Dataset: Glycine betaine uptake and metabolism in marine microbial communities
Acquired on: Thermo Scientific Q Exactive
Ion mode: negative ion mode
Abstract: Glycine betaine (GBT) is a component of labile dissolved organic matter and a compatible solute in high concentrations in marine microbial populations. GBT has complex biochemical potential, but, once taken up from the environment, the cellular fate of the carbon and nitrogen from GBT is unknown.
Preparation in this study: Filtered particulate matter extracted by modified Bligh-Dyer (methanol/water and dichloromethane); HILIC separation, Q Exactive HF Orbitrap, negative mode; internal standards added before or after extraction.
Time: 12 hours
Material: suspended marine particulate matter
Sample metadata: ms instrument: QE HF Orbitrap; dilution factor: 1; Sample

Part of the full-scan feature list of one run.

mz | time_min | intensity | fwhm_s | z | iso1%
165.0187 | 17.26 | 1.4e5 | 33 | - | -
108.0193 | 17.28 | 2.9e5 | 10 | - | -
61.9914 | 17.28 | 1.5e5 | 5 | - | -
72.9920 | 17.28 | 1.4e5 | 13 | - | -
96.0080 | 17.28 | 1.4e5 | 7 | - | -
72.0079 | 17.28 | 1.2e5 | 13 | - | -
60.8696 | 17.30 | 6.5e5 | 4 | - | -
61.0018 | 17.30 | 5.0e5 | 7 | - | -
136.0506 | 17.30 | 3.6e5 | 6 | - | -
105.9348 | 17.31 | 1.3e5 | 14 | - | -
190.9744 | 17.31 | 1.3e5 | 61 | - | -
201.0778 | 17.31 | 1.1e5 | 12 | - | -
121.0509 | 17.36 | 5.7e5 | 16 | - | -
131.0354 | 17.36 | 5.5e5 | 15 | - | -
105.0447 | 17.36 | 4.5e5 | 15 | - | -
160.0509 | 17.36 | 1.7e5 | 24 | - | -
216.0889 | 17.36 | 1.7e5 | 32 | - | -
190.0730 | 17.36 | 1.5e5 | 14 | - | -
256.9113 | 17.36 | 1.5e5 | 9 | - | -
108.0556 | 17.36 | 1.4e5 | 11 | - | -
185.0828 | 17.36 | 1.2e5 | 10 | - | -
165.0776 | 17.36 | 1.0e5 | 8 | - | -
198.9557 | 17.36 | 9.9e4 | 17 | - | -
248.9223 | 17.36 | 7.3e4 | 6 | - | -
145.0511 | 17.37 | 7.9e5 | 17 | - | -
60.8697 | 17.37 | 6.9e5 | 8 | - | -
92.0243 | 17.37 | 5.8e5 | 9 | - | -
118.0401 | 17.37 | 4.1e5 | 12 | - | -
107.0434 | 17.37 | 3.9e5 | 9 | - | -
177.0776 | 17.37 | 2.0e5 | 11 | - | -
137.0348 | 17.37 | 1.7e5 | 8 | - | -
172.0623 | 17.37 | 1.6e5 | 26 | - | -
253.9027 | 17.37 | 1.6e5 | 28 | - | -
152.0457 | 17.37 | 1.5e5 | 16 | - | -
161.0462 | 17.37 | 1.5e5 | 15 | - | -
134.0716 | 17.37 | 9.6e4 | 5 | - | -
61.1144 | 17.39 | 8.3e5 | 25 | - | -
272.9245 | 17.39 | 1.7e5 | 38 | - | -
67.0290 | 17.39 | 1.1e5 | 12 | - | -
61.9984 | 17.41 | 2.0e5 | 21 | - | -
119.0241 | 17.41 | 1.6e5 | 13 | - | -
60.9793 | 17.41 | 1.5e5 | 5 | - | -
228.0889 | 17.41 | 1.3e5 | 13 | - | -
133.0592 | 17.41 | 1.1e5 | 20 | - | -
63.9995 | 17.44 | 1.2e5 | 12 | - | -
107.0240 | 17.45 | 3.0e5 | 18 | - | -
125.0347 | 17.45 | 2.3e5 | 10 | - | -
202.0731 | 17.45 | 1.8e5 | 21 | - | -
117.0183 | 17.45 | 1.0e5 | 7 | - | -
314.8818 | 17.45 | 9.8e4 | 9 | - | -
68.0130 | 17.47 | 5.8e5 | 7 | - | -
148.0508 | 17.47 | 5.3e5 | 16 | - | -
60.9567 | 17.47 | 2.8e5 | 17 | - | -
141.0006 | 17.47 | 1.3e5 | 19 | - | -
339.9046 | 17.47 | 1.2e5 | 7 | - | -
116.0244 | 17.47 | 1.1e5 | 11 | - | -
107.0371 | 17.47 | 1.1e5 | 15 | - | -
146.0715 | 17.50 | 1.6e5 | 32 | - | -
285.9067 | 17.52 | 1.2e5 | 10 | - | -
304.9207 | 17.53 | 9.1e4 | 7 | - | -
203.9286 | 17.55 | 1.0e5 | 5 | - | -
80.0106 | 17.56 | 1.5e5 | 24 | - | -
146.0350 | 17.58 | 1.2e5 | 9 | - | -
338.8964 | 17.60 | 1.1e5 | 5 | - | -
128.0343 | 17.60 | 7.5e4 | 14 | - | -
122.0348 | 17.61 | 5.2e5 | 6 | - | -
253.9026 | 17.61 | 1.6e5 | 12 | - | -
93.0082 | 17.61 | 1.5e5 | 8 | - | -
140.0458 | 17.61 | 1.4e5 | 9 | - | -
116.0243 | 17.61 | 1.1e5 | 4 | - | -
149.0461 | 17.63 | 2.0e5 | 5 | - | -
286.8885 | 17.63 | 1.1e5 | 11 | - | -
65.0133 | 17.64 | 7.3e5 | 7 | - | -
125.0346 | 17.64 | 1.6e5 | 5 | - | -
198.9554 | 17.64 | 1.1e5 | 14 | - | -
117.0184 | 17.64 | 1.0e5 | 7 | - | -
248.9223 | 17.66 | 1.1e5 | 7 | - | -
304.9206 | 17.66 | 7.7e4 | 10 | - | -
76.9688 | 17.69 | 1.0e5 | 16 | - | -
228.0294 | 17.71 | 2.0e5 | 10 | - | -
123.9010 | 17.71 | 1.6e5 | 72 | - | -
101.0233 | 17.71 | 1.0e5 | 23 | - | -
162.9593 | 17.71 | 9.8e4 | 9 | - | -
214.0803 | 17.72 | 1.8e5 | 72 | - | -
203.9286 | 17.72 | 1.3e5 | 9 | - | -
100.0029 | 17.72 | 1.3e5 | 12 | - | -
96.9686 | 17.72 | 1.3e5 | 18 | - | -
236.9149 | 17.74 | 1.2e5 | 9 | - | -
61.0269 | 17.75 | 2.3e5 | 13 | - | -
84.0079 | 17.75 | 1.3e5 | 43 | - | -
187.0621 | 17.75 | 1.3e5 | 7 | - | -
184.0623 | 17.75 | 1.1e5 | 11 | - | -
256.9469 | 17.75 | 9.6e4 | 20 | - | -
157.0512 | 17.77 | 3.9e5 | 6 | - | -
161.0460 | 17.77 | 1.3e5 | 6 | - | -
61.0019 | 17.78 | 4.2e5 | 10 | - | -
116.0244 | 17.78 | 1.4e5 | 6 | - | -
61.0056 | 17.80 | 2.1e5 | 5 | - | -
128.0342 | 17.80 | 7.9e4 | 7 | - | -
60.8696 | 17.82 | 6.9e5 | 14 | - | -
